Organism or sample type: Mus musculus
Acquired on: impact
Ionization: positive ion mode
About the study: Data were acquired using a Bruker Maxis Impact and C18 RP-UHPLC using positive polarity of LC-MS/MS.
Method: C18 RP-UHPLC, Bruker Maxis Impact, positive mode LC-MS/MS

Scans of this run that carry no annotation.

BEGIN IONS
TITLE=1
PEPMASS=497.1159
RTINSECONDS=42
84.0449 2
130.0491 5
136.0620 100
137.0635 9
142.0831 2
159.0582 4
175.0562 2
177.0334 16
183.1125 2
184.0977 7
204.0443 2
231.0429 5
232.0435 3
232.0817 2
243.0459 3
259.1108 3
261.1274 14
264.0651 3
288.0644 3
293.0990 8
330.0640 3
334.1243 3
335.0856 3
341.0901 4
348.0703 17
349.0786 3
428.0362 7
429.0414 2
437.1543 21
438.1565 4
439.1555 4
464.1327 3
END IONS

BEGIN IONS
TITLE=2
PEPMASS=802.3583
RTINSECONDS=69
86.0978 15
183.1543 6
185.0923 13
213.0868 41
214.0918 6
216.1009 5
242.1509 6
243.1086 11
308.1621 6
326.1711 39
327.1299 6
327.1723 7
332.1097 6
339.2024 13
343.1959 11
344.1602 9
344.2002 6
349.1367 10
426.2360 7
442.1528 19
443.1419 8
454.2285 53
455.2319 12
459.1820 24
460.1707 16
477.1958 39
478.1954 9
551.2390 7
568.2733 22
569.2756 9
590.2706 6
669.3176 12
670.3039 9
785.3337 16
786.3284 10
802.3571 100
END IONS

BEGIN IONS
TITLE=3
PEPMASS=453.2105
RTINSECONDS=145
101.0714 3
103.0567 3
120.0813 100
121.0843 10
129.0690 3
129.1019 7
136.0778 6
140.0833 5
145.0581 3
158.0912 11
172.1070 3
173.0538 6
175.1202 22
177.1025 86
178.1074 12
185.0966 4
203.0652 5
205.0969 20
212.1389 7
216.0985 3
226.1198 3
230.1490 5
231.0607 8
237.1371 3
244.0913 8
255.1463 35
256.1483 9
272.1718 9
286.1473 3
288.0845 7
326.1887 4
343.2072 21
344.2126 5
359.1174 6
END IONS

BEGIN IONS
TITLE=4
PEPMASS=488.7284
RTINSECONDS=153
70.0661 2
101.0713 3
103.0551 2
115.0868 3
120.0809 100
121.0846 8
129.0662 5
140.0821 5
158.0926 4
173.0556 3
175.1182 11
177.1024 11
191.1165 6
205.0966 5
212.1400 3
219.1121 3
230.1483 3
231.0600 3
244.0945 4
255.1455 32
256.1476 4
272.1715 9
276.1348 8
288.0834 10
326.1809 4
343.2092 24
344.2127 5
359.1205 6
458.2361 13
459.2413 2
END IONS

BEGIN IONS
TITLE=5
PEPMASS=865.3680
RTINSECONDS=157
115.0865 5
198.1243 5
207.1126 10
226.1188 30
227.1216 4
235.1073 6
283.1404 8
344.1582 3
352.1623 3
362.1683 5
370.1713 8
398.1668 5
407.1559 14
408.1581 3
441.2099 6
442.1945 14
443.1975 3
455.1873 3
459.2200 100
460.2220 23
461.2235 5
504.2109 5
521.2346 3
542.2208 3
574.2455 5
614.2552 3
631.2682 6
632.2673 15
633.2714 7
689.2878 9
690.2911 3
776.3228 11
777.3231 6
847.3597 5
848.3500 3
865.3687 70
END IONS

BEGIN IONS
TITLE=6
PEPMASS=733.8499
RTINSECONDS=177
88.0397 4
102.0544 4
129.1029 5
130.0846 3
136.0622 4
171.1142 4
187.0723 8
217.0808 4
227.0686 34
228.0715 3
245.0774 24
248.1587 5
258.1067 5
270.1100 4
286.1042 10
286.1403 4
288.1178 14
289.1246 3
316.1158 100
317.1202 15
349.2123 15
369.1490 4
373.1365 4
387.1537 48
388.1574 10
397.1409 4
405.1636 3
415.1525 5
462.2969 6
463.2980 4
486.2210 11
502.1798 3
504.1931 4
520.1900 3
545.2524 4
580.2908 3
END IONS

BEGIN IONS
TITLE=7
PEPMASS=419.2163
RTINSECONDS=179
70.0667 7
84.0458 11
84.0821 16
102.0565 12
119.0512 6
120.0821 19
129.1034 61
130.0879 13
136.0419 7
136.0770 100
137.0789 9
139.0510 7
140.0728 9
147.1139 22
157.0630 8
172.0620 8
174.0930 10
181.0618 18
192.1025 9
199.0729 7
202.0852 5
217.0842 28
226.1575 24
231.1141 8
235.1469 8
237.1260 58
238.1295 9
240.1373 6
245.0767 8
249.1251 9
265.1210 9
286.1428 10
294.1858 21
324.6891 5
355.2021 26
405.2152 13
END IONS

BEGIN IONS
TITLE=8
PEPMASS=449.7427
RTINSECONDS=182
70.0670 2
84.0818 3
86.0982 5
103.0558 6
110.0727 2
120.0822 100
121.0851 12
129.1035 12
130.0877 6
136.0792 2
141.1040 4
147.1150 9
159.1152 5
169.0994 6
171.1157 6
181.1011 8
185.0944 2
187.1127 3
187.1474 13
191.1201 12
192.1227 3
199.1093 5
207.1149 10
215.1409 3
219.1166 5
230.1525 4
240.1381 4
248.1635 14
282.1479 4
282.1837 3
288.1369 2
349.2112 7
359.1983 3
428.2530 3
446.2663 18
447.2699 4
END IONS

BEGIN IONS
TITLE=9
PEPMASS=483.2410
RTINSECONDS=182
70.0662 20
86.0981 22
102.0567 14
110.0725 100
116.0729 11
120.0828 43
129.1041 39
153.1037 13
158.0941 14
164.1204 16
169.1361 56
171.1137 21
173.1290 15
175.1213 60
185.1664 12
187.1101 11
191.1215 12
197.1311 15
199.1105 14
201.1260 15
209.1433 29
227.1078 18
237.1368 24
249.0997 14
267.1107 25
269.1280 24
284.1656 11
287.1404 20
304.1644 49
336.1346 12
354.1440 48
355.1457 11
403.2363 72
404.2408 22
425.2161 14
453.2155 20
END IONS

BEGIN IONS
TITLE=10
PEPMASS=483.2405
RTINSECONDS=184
70.0679 17
84.0818 16
86.0980 37
102.0570 13
110.0722 100
116.0741 11
120.0833 37
129.1033 52
136.0780 20
153.1047 13
164.1213 14
169.1355 48
171.1157 41
173.1299 35
175.1215 64
197.1297 17
199.1084 17
201.1255 31
209.1413 37
221.1031 16
227.1072 14
229.1205 17
237.1299 16
249.0996 16
250.0832 11
267.1116 24
269.1255 17
287.1376 24
304.1656 58
336.1346 21
354.1472 48
367.1968 13
403.2339 88
404.2390 20
425.2200 21
453.2155 22
END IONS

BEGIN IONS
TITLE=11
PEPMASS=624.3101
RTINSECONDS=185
86.0980 2
102.0561 4
110.0723 2
132.1030 8
136.0773 5
173.0942 2
201.0887 3
203.1412 8
258.1109 2
337.2018 4
365.1976 3
393.9743 2
421.6971 2
422.2169 4
465.2615 2
475.9988 2
477.9941 4
493.2565 5
521.7383 4
540.0109 11
558.0214 4
622.0350 100
622.3011 5
END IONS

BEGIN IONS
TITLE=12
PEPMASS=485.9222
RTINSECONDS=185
70.0666 10
74.0625 12
84.0455 11
84.0821 12
101.0725 9
102.0560 12
110.0732 27
120.0816 19
128.1078 18
129.1033 66
130.0885 14
136.0772 58
147.1150 22
155.1209 9
169.1368 11
173.1302 100
174.1325 9
175.1205 15
199.0746 9
201.1253 18
215.1051 9
217.0836 50
226.1567 29
237.1255 33
240.1364 9
245.0793 42
249.1261 10
294.1835 22
304.1636 14
328.1166 23
346.1252 14
354.1485 11
355.2024 27
403.2370 14
405.2170 17
423.2263 12
END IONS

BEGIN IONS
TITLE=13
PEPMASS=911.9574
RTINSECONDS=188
129.1025 3
147.1148 6
187.0704 3
227.0685 21
245.0797 17
258.1081 4
260.1997 12
288.1211 20
289.1242 2
298.1082 3
316.1171 96
317.1208 17
318.1248 3
369.1459 2
375.2273 5
387.1546 94
388.1581 17
389.1591 4
486.2240 17
487.2289 6
503.3225 6
601.2551 3
604.3721 5
669.3485 4
702.3088 4
705.4207 7
706.4205 3
718.8836 5
719.3890 3
754.3987 4
789.9144 2
790.4229 2
790.9274 2
818.5018 3
902.9421 5
911.9572 100
END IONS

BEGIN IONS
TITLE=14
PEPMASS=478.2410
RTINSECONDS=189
70.0669 6
84.0824 25
86.0977 10
102.0568 13
104.0544 8
120.0819 9
129.1034 100
130.0881 7
130.1057 8
147.1141 9
155.0833 3
173.0932 7
184.1104 6
185.0929 9
197.1300 7
198.1253 4
199.1098 4
201.0886 7
209.0945 10
213.0891 19
215.1405 14
216.1389 4
219.0820 6
226.1206 20
234.1472 15
240.1361 15
243.1353 4
244.1314 18
247.0776 4
304.1668 3
344.1297 6
355.1644 3
362.2415 7
373.1787 3
391.2006 4
415.1705 3
END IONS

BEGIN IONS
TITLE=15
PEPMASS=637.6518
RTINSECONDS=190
84.0470 6
84.0821 17
86.0982 8
102.0559 10
104.0548 7
129.1034 100
130.0879 8
130.1044 7
136.0752 5
147.1125 5
185.0946 10
209.0955 11
213.0896 26
214.0941 5
215.1384 6
216.1369 6
219.0826 5
226.1217 33
227.0692 6
234.1476 20
240.1347 15
244.1338 23
247.0756 5
318.1166 6
344.1313 15
362.2451 10
391.2005 5
415.1667 10
477.2709 8
544.2159 9
545.2194 6
585.2556 10
586.2581 5
624.3405 12
625.3425 7
637.6519 25
END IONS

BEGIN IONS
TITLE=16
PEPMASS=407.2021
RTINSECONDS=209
84.0812 10
103.0571 11
110.0700 5
120.0817 100
121.0842 11
129.1018 6
130.0892 7
132.0822 6
147.1120 10
155.0825 14
191.0867 8
208.1217 5
274.1577 5
294.1788 6
351.2018 10
END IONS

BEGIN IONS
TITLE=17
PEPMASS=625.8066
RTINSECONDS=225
120.0825 3
129.1025 3
289.9439 2
331.9522 2
393.9693 4
415.9695 3
455.9876 3
475.9945 3
477.9909 6
478.9929 3
540.0062 13
541.0091 10
558.0198 5
559.0201 4
622.0286 56
623.0316 100
624.0334 18
END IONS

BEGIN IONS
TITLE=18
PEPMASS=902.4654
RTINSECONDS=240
132.1020 3
143.1177 3
155.0819 16
171.1128 5
185.1290 3
187.0719 3
198.1256 4
203.1377 5
226.1194 24
227.1216 4
258.1077 6
260.1616 3
286.1393 18
287.1449 3
300.1560 3
329.1810 5
339.2002 3
357.2140 100
358.2164 21
359.2216 4
371.1938 7
372.1987 3
442.2342 5
442.2674 6
470.2633 10
541.2986 4
651.3080 3
667.8198 5
668.3252 4
724.3636 3
801.3975 3
801.9021 3
836.9180 5
837.4158 6
837.9171 3
902.4651 6
END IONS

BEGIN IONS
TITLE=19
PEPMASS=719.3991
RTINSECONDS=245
86.0973 11
120.0807 8
129.1067 5
136.0769 21
159.0927 12
171.1485 17
185.1638 9
199.1453 9
199.1812 56
200.1847 6
201.1233 7
213.1613 14
215.1431 7
227.1757 100
228.1785 15
229.1161 5
235.1432 6
254.1528 6
256.1481 8
284.1411 8
312.2284 7
326.2439 52
327.2453 16
376.2281 8
386.1979 5
397.3190 5
425.3159 17
425.7136 18
426.2151 13
489.3086 9
507.2480 10
507.7426 5
508.2472 5
567.2885 6
568.3040 5
588.3693 5
END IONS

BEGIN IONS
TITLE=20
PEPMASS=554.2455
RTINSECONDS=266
86.0984 4
120.0821 4
129.1039 13
165.0169 5
273.0784 8
285.0798 6
413.2691 4
484.2448 4
518.2220 5
536.2350 12
538.2529 4
554.2449 100
END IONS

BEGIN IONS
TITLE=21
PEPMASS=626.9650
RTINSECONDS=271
86.0959 6
110.0728 6
120.0797 7
129.1048 8
136.0780 7
141.0679 4
141.1022 4
252.1165 6
269.1229 5
349.1630 4
416.9633 4
448.2289 4
479.9912 4
524.2681 4
536.2385 4
541.0092 4
542.0129 11
554.2641 4
622.0327 5
622.3014 6
623.0344 30
624.0361 100
625.0353 16
END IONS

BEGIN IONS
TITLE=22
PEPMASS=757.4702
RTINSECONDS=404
757.4721 100
END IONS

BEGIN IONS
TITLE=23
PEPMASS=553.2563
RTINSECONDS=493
419.1882 9
420.1901 4
550.6295 18
551.6323 8
553.2554 100
END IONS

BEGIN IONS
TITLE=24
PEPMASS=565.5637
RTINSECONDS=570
281.2981 15
282.2796 100
283.2829 24
299.3051 20
300.3072 6
309.3247 20
310.3111 92
311.3154 17
312.3066 5
327.3396 18
328.3441 9
565.5671 13
END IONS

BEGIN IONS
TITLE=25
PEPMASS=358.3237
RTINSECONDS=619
161.0994 11
203.1437 19
205.1576 7
217.1624 4
219.1735 100
220.1756 25
273.2195 12
274.2250 6
343.2997 14
358.3233 5
END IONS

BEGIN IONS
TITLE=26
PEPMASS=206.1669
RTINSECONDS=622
107.0509 4
147.0830 7
163.1133 17
175.1149 12
191.1430 100
192.1441 10
END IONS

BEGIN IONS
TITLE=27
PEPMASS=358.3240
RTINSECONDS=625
161.0956 4
162.1000 2
163.1119 4
177.1284 2
203.1442 13
204.1517 3
205.1607 7
217.1612 4
219.1738 100
220.1793 15
245.1905 2
273.2213 10
343.2977 12
344.3028 4
358.3200 3
END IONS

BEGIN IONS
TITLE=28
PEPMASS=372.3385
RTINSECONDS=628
175.1087 4
217.1588 21
218.1626 6
232.1814 3
233.1896 100
234.1933 18
END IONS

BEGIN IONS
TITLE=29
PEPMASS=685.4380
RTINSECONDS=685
190.9014 5
685.4363 100
END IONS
